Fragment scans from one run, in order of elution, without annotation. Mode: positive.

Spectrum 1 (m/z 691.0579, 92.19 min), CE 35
(492.3660, 100)
(491.3916, 45)
(440.3571, 17)
(439.2794, 16)
(493.3617, 15)
(672.5699, 12)
(519.3790, 11)
(413.3560, 11)
(441.3596, 4)
(655.6049, 3)
(673.6200, 3)
(529.7995, 2)

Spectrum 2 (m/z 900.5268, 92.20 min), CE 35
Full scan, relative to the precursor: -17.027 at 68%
(881.4622, 100)
(882.5367, 42)
(765.7493, 29)
(769.7572, 24)
(685.4547, 23)
(773.4299, 19)
(863.7589, 17)
(467.3750, 17)
(655.2081, 15)
(553.5592, 15)
(728.5528, 15)
(787.3885, 15)
(699.8685, 14)
(450.4238, 13)
(698.1118, 13)
(590.1260, 13)
(864.9476, 12)
(749.2745, 12)

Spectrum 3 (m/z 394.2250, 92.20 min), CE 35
(296.1701, 100)
(278.1074, 33)
(376.2885, 5)
(348.3256, 4)
(375.3427, 3)
(153.0847, 2)

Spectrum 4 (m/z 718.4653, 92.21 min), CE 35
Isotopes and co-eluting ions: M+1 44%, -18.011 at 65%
(700.3383, 100)
(699.5225, 85)
(701.2468, 40)
(659.6407, 38)
(491.4250, 31)
(592.7720, 29)
(605.5854, 27)
(351.2730, 24)
(626.7779, 22)
(432.1635, 21)
(407.2467, 21)
(221.2399, 21)
(643.5295, 20)
(591.5956, 20)
(533.3698, 19)
(658.6381, 18)
(583.9020, 17)
(702.9629, 17)

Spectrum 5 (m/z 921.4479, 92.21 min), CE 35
(697.4168, 100)
(643.4920, 89)
(902.5275, 82)
(681.5412, 55)
(903.7365, 46)
(521.4608, 44)
(735.6764, 31)
(707.8447, 23)
(884.1636, 23)
(867.0842, 20)
(888.4338, 20)
(874.7985, 20)
(783.8993, 20)
(668.9380, 19)
(843.8216, 17)
(777.5179, 17)
(691.9265, 16)
(367.3055, 16)

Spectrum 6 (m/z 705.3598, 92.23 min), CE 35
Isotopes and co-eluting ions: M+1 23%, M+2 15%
(686.5743, 100)
(687.5208, 96)
(507.3547, 68)
(455.2189, 62)
(491.5038, 40)
(492.4536, 28)
(502.9358, 22)
(453.3228, 21)
(515.3656, 18)
(493.3515, 17)
(633.3691, 16)
(660.5096, 16)
(533.5733, 15)
(647.5745, 14)
(545.3234, 13)
(678.9820, 12)
(573.1795, 12)
(427.2596, 12)

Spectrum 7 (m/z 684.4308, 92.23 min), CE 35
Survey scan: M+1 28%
(429.1167, 100)
(512.4802, 68)
(666.6323, 67)
(665.5515, 64)
(435.2132, 47)
(341.0506, 45)
(639.5323, 39)
(450.5316, 33)
(624.6199, 25)
(483.4214, 23)
(640.2991, 21)
(653.4054, 21)
(614.4765, 20)
(625.5983, 20)
(455.4537, 19)
(267.1204, 19)
(457.6783, 19)
(667.7499, 18)

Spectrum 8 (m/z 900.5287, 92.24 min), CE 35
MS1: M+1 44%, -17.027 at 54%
(881.5617, 100)
(840.4951, 59)
(855.6041, 56)
(561.6064, 53)
(856.6712, 52)
(787.6058, 51)
(737.5489, 45)
(746.8807, 43)
(882.4559, 42)
(841.1707, 39)
(643.8243, 36)
(282.2035, 34)
(606.7522, 34)
(655.8804, 34)
(797.6870, 33)
(807.5656, 33)
(772.0181, 32)
(765.2758, 31)

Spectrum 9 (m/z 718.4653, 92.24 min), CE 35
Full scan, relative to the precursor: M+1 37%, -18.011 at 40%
(700.5947, 100)
(493.4349, 70)
(359.2589, 70)
(423.4147, 56)
(407.3327, 53)
(425.4426, 50)
(467.3252, 49)
(699.6732, 47)
(390.4810, 43)
(405.4381, 42)
(377.1852, 40)
(383.3196, 34)
(583.5424, 33)
(576.6273, 32)
(545.5282, 32)
(618.7048, 31)
(562.3970, 31)
(589.5477, 30)

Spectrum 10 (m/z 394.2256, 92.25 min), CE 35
(296.0912, 100)
(278.1119, 29)
(348.3831, 4)
(376.3240, 4)

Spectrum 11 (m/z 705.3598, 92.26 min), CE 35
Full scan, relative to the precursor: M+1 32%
(686.4926, 100)
(687.4696, 80)
(507.3253, 68)
(491.5474, 66)
(660.6492, 52)
(492.4715, 51)
(455.2248, 46)
(454.4177, 27)
(647.7258, 25)
(403.4181, 18)
(603.5462, 17)
(619.4470, 16)
(442.2670, 15)
(529.5010, 15)
(643.3930, 14)
(447.3449, 14)
(655.3667, 14)
(646.3958, 13)

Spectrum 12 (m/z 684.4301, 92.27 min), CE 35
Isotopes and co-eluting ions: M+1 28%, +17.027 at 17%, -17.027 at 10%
(666.4405, 100)
(429.1149, 67)
(340.9775, 56)
(626.5057, 35)
(621.8049, 30)
(665.3468, 23)
(625.4424, 21)
(459.6821, 20)
(616.9269, 18)
(355.3940, 15)
(668.1982, 15)
(667.1697, 15)
(529.5202, 14)
(656.6270, 14)
(623.6506, 14)
(624.4484, 13)
(588.2871, 13)
(377.4414, 12)

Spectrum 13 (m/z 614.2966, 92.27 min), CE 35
(595.4476, 100)
(596.4435, 38)
(539.4752, 15)
(515.3630, 14)
(429.7145, 13)
(597.0522, 13)
(440.7919, 10)
(363.4004, 9)
(521.2021, 9)
(556.5447, 9)
(499.1719, 9)
(578.4264, 9)
(277.7987, 9)
(405.4559, 9)
(553.4288, 9)
(469.2878, 9)
(358.4276, 8)
(432.5208, 8)

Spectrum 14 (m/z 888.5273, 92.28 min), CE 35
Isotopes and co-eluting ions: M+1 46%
(869.7431, 100)
(870.5971, 89)
(659.4407, 64)
(841.7101, 50)
(631.1180, 43)
(550.5813, 41)
(559.4807, 39)
(699.6172, 37)
(529.2715, 34)
(661.4006, 31)
(754.5251, 28)
(843.7010, 28)
(421.0323, 26)
(731.8028, 25)
(762.6841, 24)
(743.4420, 23)
(350.3458, 23)
(585.5049, 22)

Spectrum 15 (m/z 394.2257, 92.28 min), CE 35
(296.1895, 100)
(278.1038, 31)
(348.2332, 4)
(376.3780, 4)
(375.3793, 3)

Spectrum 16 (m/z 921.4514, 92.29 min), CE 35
(643.3763, 100)
(903.5878, 91)
(697.3884, 60)
(902.4622, 59)
(759.6657, 30)
(786.2916, 27)
(481.4619, 26)
(884.4019, 26)
(629.4179, 25)
(681.4567, 25)
(507.2749, 24)
(776.7217, 24)
(805.7299, 23)
(885.2384, 23)
(655.2718, 23)
(866.5187, 22)
(765.9092, 22)
(683.6592, 21)

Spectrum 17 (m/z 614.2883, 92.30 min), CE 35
(595.4944, 100)
(596.5659, 50)
(568.4086, 25)
(570.5473, 10)
(585.3798, 9)
(582.4265, 9)
(370.3323, 8)
(555.4919, 8)
(389.4136, 8)
(540.4460, 8)
(546.5565, 7)
(528.5938, 7)
(374.9660, 6)
(556.4542, 6)
(269.0878, 6)
(561.4432, 6)
(597.3849, 6)
(325.1275, 6)

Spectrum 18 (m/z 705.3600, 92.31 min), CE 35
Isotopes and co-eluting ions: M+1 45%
(687.4809, 100)
(686.5648, 56)
(491.3818, 53)
(492.5204, 44)
(393.3261, 43)
(673.1114, 30)
(577.4595, 26)
(659.6606, 25)
(507.3972, 25)
(455.4177, 25)
(539.6877, 24)
(533.3593, 22)
(660.4352, 21)
(605.8369, 19)
(677.3577, 19)
(391.2155, 17)
(542.5477, 17)
(631.3260, 16)

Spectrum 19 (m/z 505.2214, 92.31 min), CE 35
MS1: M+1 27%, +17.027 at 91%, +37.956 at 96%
(487.3045, 100)
(383.2300, 42)
(486.4901, 26)
(245.0517, 23)
(399.1351, 23)
(263.0552, 17)
(223.1053, 16)
(447.5027, 11)
(369.3538, 11)
(488.2276, 10)
(185.1019, 10)
(381.2681, 10)
(265.1717, 9)
(461.5162, 8)
(459.1441, 8)
(215.1397, 8)
(469.3449, 7)
(337.2136, 6)

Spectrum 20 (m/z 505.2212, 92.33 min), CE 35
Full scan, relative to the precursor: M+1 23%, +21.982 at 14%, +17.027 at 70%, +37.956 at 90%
(487.3791, 100)
(486.6564, 62)
(383.2180, 50)
(399.1157, 34)
(263.1479, 30)
(337.2442, 18)
(223.2128, 17)
(488.1902, 15)
(245.1388, 15)
(265.0869, 11)
(369.1911, 11)
(417.1525, 10)
(445.3845, 10)
(214.9685, 9)
(447.5089, 9)
(355.2006, 9)
(469.4349, 8)
(381.2864, 7)

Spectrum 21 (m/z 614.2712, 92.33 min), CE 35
(595.3790, 100)
(596.4805, 65)
(553.4041, 23)
(569.4606, 19)
(567.3564, 13)
(577.6772, 13)
(581.4084, 12)
(521.6757, 12)
(583.5414, 12)
(479.3409, 12)
(539.3429, 12)
(251.0963, 11)
(467.3302, 10)
(515.4066, 10)
(383.3072, 10)
(578.5256, 9)
(271.2098, 9)
(567.9615, 9)

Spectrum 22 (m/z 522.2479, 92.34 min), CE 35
(504.4914, 100)
(505.2180, 33)
(184.1150, 32)
(503.5529, 10)
(463.5086, 2)

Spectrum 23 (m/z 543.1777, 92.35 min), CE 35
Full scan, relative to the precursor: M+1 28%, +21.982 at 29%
(524.3608, 100)
(525.4135, 95)
(507.2504, 27)
(373.2764, 9)
(433.4227, 9)
(277.2275, 9)
(469.2037, 8)
(317.1481, 8)
(499.4984, 7)
(259.2132, 6)
(395.4507, 6)
(509.4396, 6)
(388.4357, 6)
(409.3431, 6)
(381.4348, 5)
(443.7128, 5)
(435.1759, 5)
(425.4772, 5)

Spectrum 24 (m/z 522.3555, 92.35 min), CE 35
(504.3813, 100)
(505.1924, 47)
(184.0325, 28)

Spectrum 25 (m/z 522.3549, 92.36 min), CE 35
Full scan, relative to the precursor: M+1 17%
(504.4073, 100)
(505.3251, 36)
(184.0858, 29)

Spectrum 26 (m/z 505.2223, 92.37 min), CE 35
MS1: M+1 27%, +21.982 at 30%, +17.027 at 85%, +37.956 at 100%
(487.2588, 100)
(383.2959, 50)
(486.5418, 34)
(263.0784, 32)
(399.1525, 21)
(245.0179, 17)
(446.4753, 17)
(381.1165, 16)
(445.4730, 13)
(488.2968, 13)
(223.1546, 12)
(447.4317, 10)
(185.1831, 10)
(369.1957, 9)
(215.0075, 8)
(336.9060, 6)
(416.9618, 6)
(265.0652, 5)

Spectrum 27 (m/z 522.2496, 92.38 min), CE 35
(504.4974, 100)
(184.1170, 33)
(505.2102, 31)
(503.5242, 6)

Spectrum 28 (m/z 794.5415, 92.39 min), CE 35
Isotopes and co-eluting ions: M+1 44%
(632.4955, 100)
(776.3578, 81)
(758.2234, 57)
(762.6554, 34)
(622.5760, 34)
(708.3380, 32)
(646.3651, 31)
(663.6423, 31)
(693.8399, 30)
(333.3979, 30)
(556.1136, 27)
(424.3864, 25)
(732.5961, 23)
(614.3165, 23)
(748.4460, 22)
(515.4348, 20)
(272.2233, 20)
(594.4501, 20)

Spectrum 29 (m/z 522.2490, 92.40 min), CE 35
(504.4825, 100)
(183.9458, 31)
(505.2116, 23)
(503.5392, 9)

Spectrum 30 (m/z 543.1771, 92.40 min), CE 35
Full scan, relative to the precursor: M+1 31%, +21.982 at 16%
(524.3992, 100)
(525.4615, 83)
(293.3543, 14)
(401.0269, 11)
(493.3753, 11)
(381.2267, 10)
(289.3303, 10)
(375.3041, 10)
(409.2372, 9)
(258.7203, 9)
(429.5287, 9)
(497.0709, 9)
(311.2496, 8)
(512.4590, 8)
(527.6512, 7)
(391.1594, 7)
(245.7821, 7)
(455.5526, 7)

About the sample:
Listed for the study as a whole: Petroselinum crispum, blank sample
Mass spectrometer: LTQ-FT (Thermo Fisher Scientific)
Sample: treatment: cultivation shelf grown; cultivar: Paramount; organism: Petroselinum crispum
Dataset: LC-MS analysis of parsley
